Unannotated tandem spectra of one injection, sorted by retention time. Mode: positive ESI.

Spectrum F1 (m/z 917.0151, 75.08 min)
900.103,100
899.206,99
882.064,15
898.168,15
356.322,11
885.086,8
856.911,8
819.003,7
817.818,7
859.056,6
576.812,5
604.840,5
590.817,5
617.826,5
632.818,5
880.963,5
887.098,4
608.890,4
883.124,4

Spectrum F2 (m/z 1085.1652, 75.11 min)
184.073,100
1067.144,10
123.117,6
1029.006,6

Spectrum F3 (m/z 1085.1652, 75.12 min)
1067.273,100
1068.253,26
1038.396,22
1029.203,17
1049.370,9
1050.237,8
1027.247,7
832.850,7
1024.662,7
1025.407,7
1053.248,7
1023.161,6
1057.420,6
1066.330,6
785.928,5
1028.509,5

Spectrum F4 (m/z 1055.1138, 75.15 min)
1038.279,100
1000.189,24
1039.209,21
1037.602,18
1020.347,12
1021.282,9
1010.317,6
996.197,5
998.379,5
1024.274,4
1014.089,4

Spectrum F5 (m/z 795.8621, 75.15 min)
664.732,100
132.138,15
795.850,11

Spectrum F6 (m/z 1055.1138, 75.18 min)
1037.291,100
999.168,48
1038.318,19
1019.176,12
1020.256,12
997.174,9
995.334,8
1009.151,8
1036.375,6
998.363,6
789.129,5

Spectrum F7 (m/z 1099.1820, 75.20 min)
1081.298,100
1043.263,43
1082.282,28
1063.462,10
1042.533,9
1064.446,8
1041.203,7
1039.215,6
1025.312,5
1067.356,4
1071.389,4

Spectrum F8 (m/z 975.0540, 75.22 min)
201.127,100
173.096,13
219.138,11
606.662,5
213.055,4

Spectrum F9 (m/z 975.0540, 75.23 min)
959.194,100
958.227,13
201.035,6
941.198,5
957.323,4

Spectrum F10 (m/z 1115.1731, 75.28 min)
1098.246,100
1060.078,78
860.148,47
1099.165,20
1072.151,18
1080.285,16
863.823,16
1058.369,14
859.214,10
966.126,9
541.688,7
808.035,7
1074.064,7
817.137,7
1056.429,7
861.037,7
723.633,7
512.612,6
760.997,6
836.062,5
1050.375,5
709.999,5
1042.165,5
891.999,5
990.258,5
611.470,5
1004.121,5
1019.415,4

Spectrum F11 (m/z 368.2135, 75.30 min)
132.150,100
350.330,17
351.343,8

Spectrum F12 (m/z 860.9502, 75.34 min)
300.326,100
860.952,73
356.388,66
296.331,30
352.393,19
842.940,15
282.315,14
338.378,10
328.357,8

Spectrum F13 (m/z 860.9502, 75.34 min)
843.142,100
356.431,68
300.356,64
844.112,32
296.338,8
338.402,7
328.395,7

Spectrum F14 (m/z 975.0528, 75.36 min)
958.172,100
957.232,10
940.188,4

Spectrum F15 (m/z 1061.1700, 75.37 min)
184.073,100
337.321,16
952.839,14
856.354,14
199.216,14
228.989,13
92.991,13
469.342,13
338.138,12
240.202,12
124.020,12
605.403,12
508.676,12
735.374,12

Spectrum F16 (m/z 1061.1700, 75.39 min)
1043.295,100
1006.137,15
1025.258,8
1026.338,6
1005.453,6

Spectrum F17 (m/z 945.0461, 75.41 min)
928.144,100
927.254,60
926.354,16
910.072,7
885.036,6
913.102,5
620.792,4
887.179,4

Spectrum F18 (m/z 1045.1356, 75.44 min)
1027.199,100
1010.363,81
1028.272,64
989.293,18
985.035,14
992.340,13
990.085,11
971.270,10
1036.749,9
1029.180,9
799.009,7
1009.320,7
986.993,7
915.124,6
1000.206,6
1030.273,6
961.096,6
634.899,6
1013.529,5
969.142,5
793.183,5
985.738,5
988.243,5
506.620,5
539.767,5
1003.240,5
957.288,5
691.141,5

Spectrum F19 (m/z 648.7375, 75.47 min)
648.736,100
647.726,18
649.005,1
648.505,1
648.553,1
648.954,1
648.454,1
648.407,1

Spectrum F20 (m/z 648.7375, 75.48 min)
648.944,100
648.095,21

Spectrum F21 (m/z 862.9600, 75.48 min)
862.959,100
300.326,22
301.329,18
357.392,11
356.388,11
296.331,5
844.947,5
297.334,4
302.332,3
843.945,3
358.395,3
353.397,3
352.393,3
282.315,2
283.319,2
328.357,2
338.377,1
339.381,1
329.360,1
272.295,1

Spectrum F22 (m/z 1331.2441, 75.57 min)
1315.421,100
1314.435,40
1313.617,22
1272.462,21
666.945,16
667.930,12
665.220,12
1296.605,12
665.966,10
1274.484,9
659.712,8
1275.401,8
645.783,8
546.607,7
771.914,7
668.740,7
1222.579,6
1090.282,6
1097.201,6
687.930,6
872.977,6
1273.437,6
1093.152,6
770.856,6
849.005,5
1007.965,5
1186.425,5
1091.158,5

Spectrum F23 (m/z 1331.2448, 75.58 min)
1314.511,100
665.902,54
667.066,46
664.996,32
1313.726,20
668.013,17
1312.746,13
1273.537,12
694.078,12
954.158,10
1315.123,10
1287.885,8
1190.077,8
824.186,8
695.054,7
519.682,7
1295.550,7
1218.285,7
463.752,6
1232.371,6
1164.435,6
986.175,6
1026.271,6
1176.331,6
1270.581,6
477.523,6
1108.368,5
930.124,5

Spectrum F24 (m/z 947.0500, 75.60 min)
356.388,100
171.113,53
203.138,53
300.327,53
111.117,44
385.657,39
428.826,38
422.370,37
591.624,37
606.125,35
457.349,34
533.221,34
165.163,33
892.354,33
252.869,32
356.998,32
350.778,31
492.542,31
418.476,30
166.846,28
130.111,26

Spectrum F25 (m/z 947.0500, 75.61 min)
930.165,100
929.236,67
928.198,22
356.433,13
887.189,6
850.217,6
912.323,5
606.920,5

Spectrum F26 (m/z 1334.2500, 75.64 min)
1316.699,100
1317.431,83
1274.591,67
1315.744,36
723.677,21
1276.608,19
1298.837,17
722.943,16
1287.694,16
694.686,14
1110.523,14
712.461,10
695.753,10
1318.033,10
1278.580,9
1190.504,9
1263.594,9
1218.523,8
1188.740,8
1243.406,8
1246.475,8
1235.400,8
1204.343,8
615.706,8
1221.450,8
995.290,8
789.030,7
956.789,7

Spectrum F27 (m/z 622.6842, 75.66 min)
604.824,100
354.413,9
323.403,7
605.768,6
298.371,5
267.279,5

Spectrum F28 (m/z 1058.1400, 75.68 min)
1040.350,100
1041.358,45
1023.368,25
1039.579,18
1022.521,16
1002.408,10
805.802,9
1028.554,9
998.108,9
1005.298,7
999.610,7
945.151,6
916.265,5
1012.294,5
1026.311,5
1000.396,5
786.384,5
955.298,5
564.762,4
759.013,4
606.769,4
974.401,4

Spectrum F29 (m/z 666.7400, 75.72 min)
647.967,100
648.933,17

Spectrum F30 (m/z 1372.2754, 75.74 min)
1355.712,100
1354.666,33
1315.647,30
1318.481,15
1337.692,13
1327.767,12
1313.625,10
666.880,9
685.256,8
785.936,8
950.191,8
1356.894,8
784.798,7
1204.467,7
1329.949,7
1358.009,7
638.891,7
1317.541,7
1314.731,7
1125.542,7
1272.697,6
1077.743,6
1311.756,6
1207.010,6
1255.258,6
769.171,6
823.095,6
869.093,6

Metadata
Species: Homo sapiens
Acquired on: LTQ Orbitrap Velos
Method: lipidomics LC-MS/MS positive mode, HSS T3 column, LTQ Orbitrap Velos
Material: primary human airway epithelial cells
Time: 48 h
Treatment: mock infection
Data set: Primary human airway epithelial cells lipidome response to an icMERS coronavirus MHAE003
